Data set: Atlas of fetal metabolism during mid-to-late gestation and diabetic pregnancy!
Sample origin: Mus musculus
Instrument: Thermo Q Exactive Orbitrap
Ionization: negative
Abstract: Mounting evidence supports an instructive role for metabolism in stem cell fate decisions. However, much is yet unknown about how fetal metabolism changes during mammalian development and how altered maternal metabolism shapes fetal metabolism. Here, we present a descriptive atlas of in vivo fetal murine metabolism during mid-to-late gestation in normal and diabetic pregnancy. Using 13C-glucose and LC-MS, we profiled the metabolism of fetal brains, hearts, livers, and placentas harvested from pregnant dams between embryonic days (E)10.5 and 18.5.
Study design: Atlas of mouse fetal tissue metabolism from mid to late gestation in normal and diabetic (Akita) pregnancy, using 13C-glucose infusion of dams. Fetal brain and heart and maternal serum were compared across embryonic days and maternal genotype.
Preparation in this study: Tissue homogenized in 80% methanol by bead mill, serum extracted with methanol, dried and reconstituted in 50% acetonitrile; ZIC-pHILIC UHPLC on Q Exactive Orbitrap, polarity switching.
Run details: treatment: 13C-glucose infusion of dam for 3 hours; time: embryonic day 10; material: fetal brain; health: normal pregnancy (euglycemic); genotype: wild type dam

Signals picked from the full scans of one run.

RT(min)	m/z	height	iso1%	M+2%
8.35	366.067	5.4e4	-	-
8.35	186.039	4.5e4	-	-
8.35	184.036	3.5e4	-	-
8.35	182.930	3.3e4	-	-
8.35	374.085	3.3e4	-	-
8.35	392.095	2.7e4	-	-
8.35	182.944	2.1e4	-	-
8.35	187.987	1.9e4	-	-
8.35	206.009	1.8e4	-	-
8.35	215.032	1.3e4	-	-
8.40	487.099	2.2e5	18	-
8.40	80.973	1.6e5	-	-
8.40	162.040	7.2e4	-	-
8.40	182.956	6.2e4	-	-
8.40	147.076	5.5e4	-	-
8.40	304.060	5.3e4	-	-
8.40	149.033	4.1e4	-	-
8.40	208.045	4.0e4	-	-
8.40	129.057	3.8e4	-	-
8.40	147.034	3.2e4	-	-
8.40	218.030	3.0e4	-	-
8.40	144.029	2.3e4	-	-
8.40	190.983	2.1e4	-	-
8.40	202.034	1.6e4	-	-
8.45	165.039	2.3e5	7	-
8.45	363.033	2.1e5	15	-
8.45	364.984	1.4e5	-	-
8.45	390.981	1.4e5	-	-
8.45	382.995	1.3e5	-	-
8.45	429.057	1.2e5	-	-
8.45	337.041	9.5e4	-	-
8.45	260.023	8.1e4	-	-
8.45	191.090	7.7e4	-	-
8.45	191.049	7.3e4	-	-
8.45	191.010	6.9e4	-	-
8.45	83.012	6.4e4	-	-
8.45	203.066	6.1e4	-	-
8.45	280.103	6.0e4	-	-
8.45	191.026	4.0e4	-	-
8.45	243.087	4.0e4	-	-
8.45	213.001	3.7e4	-	-
8.45	208.996	3.7e4	-	-
8.45	389.984	3.5e4	-	-
8.45	209.110	3.1e4	-	-
8.45	209.065	3.0e4	-	-
8.45	371.974	2.7e4	-	-
8.45	365.050	2.0e4	-	-
8.45	415.076	2.0e4	-	-
8.45	191.036	1.9e4	-	-
8.45	190.999	1.5e4	-	-
8.51	85.028	1.9e5	-	-
8.51	381.043	1.6e5	25	-
8.51	273.001	8.8e4	-	-
8.51	409.042	8.8e4	-	-
8.51	291.012	8.3e4	-	-
8.51	355.051	8.2e4	-	-
8.51	372.970	8.2e4	-	-
8.51	147.009	6.3e4	-	-
8.51	393.094	6.2e4	-	-
8.51	294.993	5.4e4	-	-
8.51	152.979	4.6e4	-	-
8.51	130.997	4.4e4	-	-
8.51	209.995	4.3e4	-	-
8.51	147.023	4.3e4	-	-
8.51	74.992	4.0e4	-	-
8.51	129.002	4.0e4	-	-
8.51	128.979	3.6e4	-	-
8.51	147.024	3.6e4	-	-
8.51	312.007	2.2e4	-	-
8.51	293.997	2.2e4	-	-
8.51	160.948	1.3e4	-	-
8.56	611.089	2.9e5	-	-
8.56	178.034	2.8e5	13	-
8.56	323.028	2.8e5	27	19
8.56	122.023	1.3e5	-	-
8.56	176.027	1.3e5	-	-
8.56	443.045	1.2e5	-	-
8.56	817.109	1.0e5	33	-
8.56	303.536	1.0e5	32	-
8.56	427.052	1.0e5	-	-
8.56	120.979	9.3e4	-	-
8.56	632.099	9.2e4	-	-
8.56	313.003	8.4e4	-	-
8.56	191.046	8.3e4	-	-
8.56	190.989	8.3e4	-	-
8.56	304.038	7.2e4	44	-
8.56	288.005	6.5e4	-	-
8.56	421.116	6.3e4	-	-
8.56	839.091	6.2e4	-	-
8.56	130.061	6.0e4	-	-
8.56	305.543	5.3e4	-	-
8.56	231.997	5.1e4	-	-
8.56	181.044	5.1e4	-	-
8.56	430.034	3.9e4	-	-
8.56	326.038	3.9e4	-	-
8.56	515.054	3.7e4	-	-
8.56	229.082	3.7e4	-	-
8.56	209.061	3.5e4	-	-
8.56	129.033	3.4e4	-	-
8.56	367.051	3.2e4	-	-
8.56	313.044	3.1e4	-	-
8.56	328.044	2.6e4	-	-
8.56	217.015	2.3e4	-	-
8.56	94.955	2.1e4	-	-
8.56	271.990	1.8e4	-	-
8.56	158.126	1.6e4	-	-
8.62	232.010	3.2e5	-	-
8.62	298.023	2.2e5	-	-
8.62	316.034	1.9e5	9	-
8.62	258.038	1.7e5	-	-
8.62	361.017	1.3e5	-	-
8.62	99.007	1.3e5	-	-
8.62	628.056	1.1e5	32	20
8.62	273.038	9.7e4	-	-
8.62	168.990	9.5e4	-	-
8.62	379.028	9.2e4	-	-
8.62	613.138	8.9e4	38	-
8.62	115.049	8.3e4	-	-
8.62	429.032	7.8e4	-	-
8.62	73.028	7.5e4	-	-
8.62	177.031	7.2e4	-	-
8.62	637.057	6.4e4	-	-
8.62	171.040	5.3e4	-	-
8.62	364.027	4.9e4	-	-
8.62	431.038	4.3e4	-	-
8.62	171.999	4.1e4	-	-
8.62	147.035	4.0e4	-	-
8.62	272.003	4.0e4	-	-
8.62	116.958	3.9e4	-	-
8.62	265.986	3.8e4	-	-
8.62	260.993	3.7e4	-	-
8.62	305.041	3.7e4	-	-
8.62	466.000	3.6e4	-	-
8.62	385.063	3.6e4	-	-
8.62	400.055	3.2e4	-	-
8.62	339.056	2.9e4	-	-
8.62	391.980	2.7e4	-	-
8.62	247.984	2.4e4	-	-
8.62	90.017	2.3e4	-	-
8.62	117.004	2.2e4	-	-
8.62	248.041	2.2e4	-	-
8.62	616.147	2.0e4	-	-
8.62	250.008	2.0e4	-	-
8.62	253.992	1.9e4	-	-
8.62	454.571	1.7e4	-	-
8.62	631.065	1.7e4	-	-
8.62	450.947	1.6e4	-	-
8.62	127.050	1.2e4	-	-
8.67	112.039	3.2e5	14	7
8.67	190.017	2.5e5	-	-
8.67	100.984	2.5e5	-	-
8.67	243.027	1.6e5	-	-
8.67	163.024	1.5e5	-	-
8.67	172.957	1.0e5	-	-
8.67	193.027	6.5e4	-	-
8.67	146.981	5.4e4	-	-
8.67	190.947	5.0e4	-	-
8.67	253.050	4.7e4	-	-
8.67	191.087	4.4e4	-	-
8.67	120.028	4.4e4	-	-
8.67	122.966	4.2e4	-	-
8.67	134.960	3.6e4	-	-
8.67	198.953	3.3e4	-	-
8.67	448.003	3.2e4	-	-
8.67	202.071	2.8e4	-	-
8.67	189.050	2.5e4	-	-
8.67	383.994	2.4e4	-	-
8.67	208.947	2.1e4	-	-
8.67	246.961	1.7e4	-	-
8.67	408.991	1.5e4	-	-
8.67	192.972	1.3e4	-	-
8.72	398.129	1.5e5	-	-
8.72	112.050	1.2e5	-	-
8.72	177.039	9.9e4	-	-
8.72	113.023	9.0e4	-	-
8.72	233.077	8.9e4	-	-
8.72	157.013	5.5e4	-	-
8.72	172.024	5.1e4	-	-
8.72	160.024	4.6e4	-	-
8.72	442.961	3.5e4	-	-
8.72	115.030	3.0e4	-	-
8.72	114.026	2.3e4	-	-
8.72	460.972	1.7e4	-	-
8.72	195.029	1.6e4	-	-
8.78	193.034	1.5e5	-	-
8.78	103.030	1.4e5	-	-
8.78	120.019	5.5e4	-	-
8.78	260.088	4.8e4	-	-
8.78	167.009	4.3e4	-	-
8.78	347.039	4.0e4	-	-
8.78	123.019	3.0e4	-	-
8.78	196.024	1.8e4	-	-
8.83	242.990	2.9e5	-	-
8.83	531.918	2.7e5	-	-
8.83	182.936	1.0e5	-	-
8.83	144.994	7.4e4	-	-
8.83	145.059	6.5e4	-	-
8.83	266.087	5.2e4	-	-
8.83	184.932	3.4e4	-	-
8.89	433.941	1.8e5	-	-
